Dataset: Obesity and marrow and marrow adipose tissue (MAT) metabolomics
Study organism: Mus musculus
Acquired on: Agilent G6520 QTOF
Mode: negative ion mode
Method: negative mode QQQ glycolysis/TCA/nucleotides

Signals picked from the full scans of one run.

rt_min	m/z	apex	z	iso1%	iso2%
17.30	137.0	1.0e4	-	-	-
17.32	279.0	2.5e3	-	-	-
17.33	274.0	2.0e3	-	-	-
17.35	275.0	8.3e3	1	11	-
17.37	133.0	5.1e4	-	-	-
17.37	237.0	3.2e3	1	19	20
17.40	137.0	9.8e3	-	-	-
17.40	175.0	3.2e3	-	-	-
17.40	71.0	2.7e3	-	-	-
17.42	696.1	1.7e3	1	24	-
17.43	281.2	1.2e3	-	-	-
17.47	287.9	1.2e3	-	-	-
17.48	678.1	2.9e3	1	27	-
17.50	784.2	1.1e5	1	1	8
17.50	785.2	3.4e4	1	25	7
17.50	391.6	5.6e3	1	9	-
17.50	392.1	1.9e3	-	-	-
17.52	664.1	1.4e4	1	30	8
17.52	806.1	7.7e3	1	35	12
17.52	291.1	2.8e3	1	18	-
17.55	137.0	1.8e3	-	-	-
17.55	792.1	1.7e3	-	-	-
17.58	680.1	3.5e3	1	27	10
17.58	309.1	1.3e3	-	-	-
17.60	194.9	1.4e3	-	-	-
17.62	325.0	1.2e3	-	-	-
17.63	173.0	5.7e3	-	-	-
17.63	281.2	1.0e3	-	-	-
17.65	286.9	8.1e3	-	-	-
17.65	288.9	3.6e3	-	-	-
17.65	283.3	3.6e3	-	-	-
17.65	234.9	2.0e3	-	-	-
17.65	366.9	1.4e3	-	-	-
17.67	207.0	5.2e3	1	9	5
17.67	207.1	1.5e3	-	-	-
17.67	103.0	1.4e3	-	-	-
17.68	210.9	2.3e3	-	-	-
17.72	117.0	1.3e3	-	-	-
17.73	364.9	2.4e3	-	-	-
17.75	97.0	7.5e3	-	-	-
17.75	287.0	3.4e3	-	-	-
17.75	59.0	1.3e3	-	-	-
17.75	281.2	1.0e3	-	-	-
17.77	229.0	3.9e4	1	6	3
17.77	459.0	5.7e3	1	9	-
17.77	255.2	4.3e3	-	-	-
17.77	271.0	2.8e3	-	-	-
17.77	307.0	2.8e3	-	-	-
17.77	139.0	2.5e3	-	-	-
17.77	462.9	2.1e3	1	23	-
17.77	444.9	1.6e3	1	27	-
17.78	385.0	3.9e3	1	16	-
17.80	489.2	1.6e3	-	-	-
17.80	423.0	1.2e3	-	-	-
17.82	401.0	6.0e3	1	11	-
17.83	431.0	1.9e3	-	-	-
17.85	171.0	4.1e4	1	4	12
17.85	327.0	9.0e3	1	12	13
17.85	343.0	6.3e3	1	10	-
17.85	213.0	2.9e3	1	11	-
17.85	404.9	1.6e3	1	25	-
17.85	464.9	1.4e3	-	-	-
17.85	365.0	1.2e3	-	-	-
17.85	231.0	1.1e3	-	-	-
17.87	229.0	8.0e3	-	-	-
17.87	386.9	2.6e3	1	27	-
17.87	437.1	1.0e3	-	-	-
17.88	289.0	1.4e4	1	28	10
17.88	431.0	4.5e3	1	12	-
17.88	489.0	1.6e3	-	-	-
17.88	117.0	1.0e3	-	-	-
17.92	519.1	4.8e3	1	15	-
17.92	317.0	2.1e3	-	-	-
17.92	461.0	2.1e3	-	-	-
17.92	269.0	2.1e3	-	-	-
17.92	345.0	1.4e3	-	-	-
17.92	301.0	1.1e3	-	-	-
17.93	259.0	4.6e4	1	8	3
17.93	265.0	8.4e3	-	-	-
17.93	367.0	3.6e3	-	-	-
17.93	337.0	3.2e3	1	19	-
17.93	363.0	2.7e3	-	-	-
17.93	174.9	2.4e3	-	-	-
17.93	455.1	1.9e3	-	-	-
17.93	379.0	1.6e3	-	-	-
17.93	525.1	1.3e3	-	-	-
17.93	281.2	1.1e3	-	-	-
17.93	417.0	1.1e3	-	-	-
17.95	357.0	1.4e4	1	10	8
17.95	387.0	1.3e4	1	9	11
17.95	549.1	7.2e3	1	16	8
17.95	252.9	6.3e3	1	14	16
17.95	555.1	1.3e3	-	-	-
17.96	289.0	6.2e4	-	-	-
17.96	579.1	3.9e3	1	22	-
17.96	347.0	2.4e3	-	-	-
17.96	330.9	2.3e3	1	21	23
17.96	291.0	2.2e3	-	-	-
17.96	409.0	1.4e3	-	-	-
17.96	571.0	1.1e3	-	-	-
